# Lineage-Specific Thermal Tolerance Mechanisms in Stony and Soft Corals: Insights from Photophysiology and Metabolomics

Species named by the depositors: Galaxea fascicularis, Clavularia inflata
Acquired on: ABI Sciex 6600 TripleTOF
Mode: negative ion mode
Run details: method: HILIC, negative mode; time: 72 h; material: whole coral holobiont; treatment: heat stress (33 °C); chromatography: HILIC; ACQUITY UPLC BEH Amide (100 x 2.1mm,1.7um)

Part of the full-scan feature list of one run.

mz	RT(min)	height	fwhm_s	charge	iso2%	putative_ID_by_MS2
800.5716	2.34	9.8e4	3	1	-
798.5601	2.34	9.4e4	4	1	-	C42H82NNaO9P-
657.4939	2.34	7.4e4	13	1	16
832.5929	2.34	6.4e4	3	1	-
844.6007	2.34	6.1e4	4	1	49
436.2802	2.34	5.6e4	15	1	4	C21H43NO6P-
812.5440	2.36	1.8e5	4	1	-
814.5549	2.36	1.2e5	4	1	-
802.5870	2.36	1.1e5	3	1	-
816.5693	2.36	1.1e5	4	1	-	C44H83NO10P-
804.6033	2.36	1.0e5	4	1	32
818.5843	2.37	1.0e5	4	1	27
776.5757	2.38	5.5e4	3	1	-	C40H80NO7P [M+CH3COO]-
790.5568	2.39	1.1e5	4	1	42
772.5088	2.41	6.3e4	4	1	-
764.5404	2.41	4.9e4	4	1	-
620.3767	2.42	6.0e4	28	-	-
860.5973	2.43	8.5e4	3	1	-
744.4789	2.44	7.0e4	3	1	22
955.5371	2.44	6.6e4	9	1	-
959.5626	2.44	5.8e4	10	1	20
168.0328	2.44	4.4e4	8	1	6	C4H10NO4S-
832.5678	2.46	1.5e5	4	1	22
180.0328	2.46	3.9e4	8	1	-
1015.5584	2.47	7.5e4	9	1	-
1045.5662	2.47	4.8e4	4	1	60
936.6493	2.47	3.5e4	4	1	15
1017.5751	2.48	2.5e5	10	1	104
481.2549	2.51	3.6e4	4	1	-
1005.5315	2.52	6.0e4	4	1	56
991.5220	2.53	9.6e5	4	1	-
993.5314	2.54	4.1e6	5	1	48
957.5542	2.54	2.3e5	9	1	-
979.5155	2.55	4.9e4	4	1	48
965.4992	2.57	4.7e5	4	1	-
931.5375	2.57	1.5e5	10	1	24
989.5407	2.57	3.5e4	8	1	-
967.5160	2.58	3.6e6	4	1	52
555.2816	2.58	1.6e6	5	1	11
945.5276	2.59	6.0e5	4	1	56
943.5109	2.59	3.6e5	4	1	-
134.0473	2.60	1.1e6	7	1	-
941.4971	2.60	2.4e5	4	1	-
1163.4670	2.60	9.3e4	3	1	52
951.5681	2.60	3.9e4	4	1	-
742.2320	2.61	1.1e5	3	1	34
279.0374	2.61	5.3e4	5	1	37
643.1576	2.62	7.1e6	3	1	59
667.2003	2.62	2.0e5	4	1	30
925.5555	2.62	1.4e5	4	1	35
923.5422	2.62	1.2e5	4	1	-
921.5227	2.62	7.7e4	4	1	-
919.5123	2.62	7.6e4	4	1	-
778.2101	2.62	7.5e4	3	1	60
607.1801	2.62	6.6e4	3	2	-
608.1804	2.62	4.9e4	3	1	5
670.1842	2.62	4.3e4	3	1	-
481.2536	2.63	4.2e4	3	1	-
897.5298	2.65	7.8e4	3	1	49
527.2499	2.66	8.2e4	3	1	10
132.8857	2.71	4.4e4	18	-	-
128.8918	2.72	8.6e4	18	1	-
302.0648	2.72	4.7e4	7	1	39
555.2821	2.73	2.5e6	3	1	10
649.2022	2.73	1.2e5	3	1	96
613.2292	2.73	4.5e4	3	1	56
653.1993	2.73	3.7e4	3	1	11
135.0311	2.74	4.8e4	7	1	-
772.1988	2.74	4.6e4	4	1	57
130.8889	2.79	1.0e5	17	1	-
527.2497	2.79	5.8e4	3	1	11
678.4127	2.81	2.0e5	4	1	42
658.1681	2.81	4.0e4	4	1	61
657.1360	2.90	3.9e4	4	1	-
659.1507	2.91	2.2e5	4	1	56
690.2548	2.93	4.4e4	6	1	-
577.2974	2.93	4.0e4	3	-	-
632.3081	2.93	3.5e4	4	1	74
596.3333	2.94	4.7e6	4	1	41
620.3769	2.94	2.1e5	4	1	11
692.2522	2.94	5.4e4	6	1	45
1157.6933	2.94	4.4e4	3	1	69
546.3400	2.95	3.5e5	4	1	9
671.5089	2.95	1.4e5	3	1	11
602.2977	2.95	6.6e4	4	1	49
657.4950	2.96	1.1e6	5	1	12
759.3221	2.96	7.4e4	2	1	-
492.3420	2.96	3.4e4	5	1	-
570.3168	2.97	3.8e5	4	1	43
913.5758	2.97	3.4e5	4	1	16
911.5590	2.97	9.9e4	4	1	-
552.3628	2.97	6.5e4	4	1	45
751.4149	2.97	5.3e4	6	1	93
490.3263	2.97	4.2e4	6	1	-
514.3022	2.99	3.9e4	4	1	-
464.3120	3.00	2.3e6	3	1	4	C23H47NO6P-
558.2312	3.00	7.0e4	5	1	80
524.3310	3.00	5.4e4	3	1	40
544.3000	3.00	4.7e4	3	1	-
530.2977	3.00	4.6e4	5	-	-
530.2024	3.00	3.7e4	3	1	85
594.3596	3.00	3.4e4	4	1	-
901.5987	3.01	6.8e4	3	1	16	C44H91N2O12P2-
558.3270	3.01	6.2e4	9	1	40
929.6286	3.01	4.5e4	3	1	-	C46H95N2O12P2-
1019.4879	3.01	3.8e4	3	1	-
462.2959	3.02	7.0e5	3	1	-	C23H45NO6P-
337.1384	3.02	4.0e4	3	-	-
568.3461	3.03	9.0e4	3	1	-
548.3752	3.03	8.8e4	3	1	9
450.2953	3.03	7.0e4	4	1	6
610.4046	3.03	6.1e4	3	1	-
626.3422	3.05	7.2e4	3	1	16
436.2817	3.06	3.8e6	4	1	3	C21H43NO6P-
873.5671	3.06	1.6e5	3	1	13
959.6400	3.06	8.2e4	4	1	16
518.2747	3.06	5.5e4	4	1	-
594.2684	3.06	4.2e4	3	1	-
578.2914	3.06	3.5e4	3	1	21
582.3735	3.08	7.8e5	4	1	10
508.3368	3.08	7.5e4	5	1	3
229.0012	3.08	4.3e4	3	1	-
71.0137	3.08	4.0e4	3	-	-
596.4230	3.09	7.0e4	4	1	9
190.0532	3.10	4.4e4	3	-	-
641.4996	3.12	3.0e5	4	1	14
673.4899	3.12	2.4e5	3	1	12
554.3447	3.13	1.9e6	4	1	7
568.3957	3.13	1.6e6	4	1	8
494.3580	3.13	1.4e5	4	1	5
1063.7245	3.13	6.4e4	3	1	22
1049.6785	3.13	6.0e4	2	1	16
557.3321	3.13	3.9e4	4	-	-
696.3525	3.13	3.4e4	4	1	-
168.0659	3.14	1.3e5	4	1	-
202.0529	3.14	1.2e5	4	1	6
741.3720	3.14	5.2e4	3	1	13
755.4253	3.14	3.7e4	3	1	12
480.3073	3.15	7.6e5	5	1	5
566.3791	3.15	2.7e5	4	1	-
246.0430	3.15	1.5e5	4	1	6	C9H12NO5S-
1049.7399	3.15	4.7e4	4	-	-
1035.6946	3.15	4.5e4	3	1	24
1186.5561	3.15	4.2e4	4	1	33
493.0915	3.15	3.8e4	3	1	11
492.3427	3.15	3.5e4	5	1	-
975.4829	3.16	9.7e4	7	1	50
961.6583	3.16	6.2e4	3	1	16
999.5257	3.16	4.7e4	6	1	20
478.2905	3.17	8.1e4	4	1	-
727.3926	3.18	6.3e4	5	1	12
516.3187	3.18	5.3e4	4	1	36
540.3648	3.19	5.0e6	4	1	7
1021.7162	3.19	2.1e5	3	1	24
939.5067	3.19	1.5e5	6	1	20
947.6776	3.19	1.1e5	4	1	15
543.3513	3.19	9.3e4	4	-	-
682.3744	3.19	8.3e4	4	1	30
698.3516	3.19	5.1e4	4	1	7
526.3449	3.19	4.6e4	4	-	-
622.3629	3.19	4.0e4	4	1	-
395.2544	3.19	3.7e4	4	1	-
466.3283	3.20	1.5e6	4	1	4
464.3119	3.22	3.4e5	4	1	-
1002.5015	3.22	7.2e4	7	1	-
452.3104	3.23	3.6e4	2	1	-
349.0759	3.24	4.7e4	3	1	3
438.2976	3.27	9.5e5	4	1	4
657.4943	3.27	3.5e4	4	1	10
202.0268	3.33	4.1e4	52	-	-
155.0015	3.36	3.4e4	3	1	7	C3H7O5S-
151.0258	3.42	1.3e5	6	1	1
912.5999	3.42	3.7e4	3	1	18
733.3628	3.44	2.4e5	4	1	18
673.3414	3.44	1.8e5	4	1	13
736.3390	3.44	7.8e4	4	1	13
709.3184	3.44	4.0e4	4	1	37
243.0436	3.46	4.1e4	3	1	6
201.0254	3.51	1.9e5	57	-	-
731.3455	3.51	3.9e4	8	1	-
671.3244	3.51	3.9e4	8	1	-
359.0128	3.51	3.6e4	49	-	-
217.0027	3.57	1.8e5	57	-	-
261.0280	3.58	6.1e4	4	1	7	C6H13O9S-
189.0403	3.66	1.0e5	3	1	2	C7H9O6-
647.3143	3.71	3.9e4	4	1	-
572.2956	3.78	4.6e4	5	1	10
152.0386	3.82	2.6e5	5	1	5
226.0749	3.82	1.2e5	5	1	-
524.2958	3.82	1.0e5	5	1	6
1051.6354	3.82	3.6e4	3	1	25
647.3158	3.83	3.5e4	3	1	10
628.3644	3.87	5.0e4	4	1	8
599.3171	3.90	1.2e5	3	1	7
259.0120	4.03	4.8e4	3	1	7
248.9733	4.07	5.3e5	82	1	-
359.0130	4.28	3.8e4	12	1	20
218.1026	4.32	5.2e4	5	1	2
130.0874	4.34	4.0e5	8	1	1
176.0920	4.35	1.4e5	5	1	1
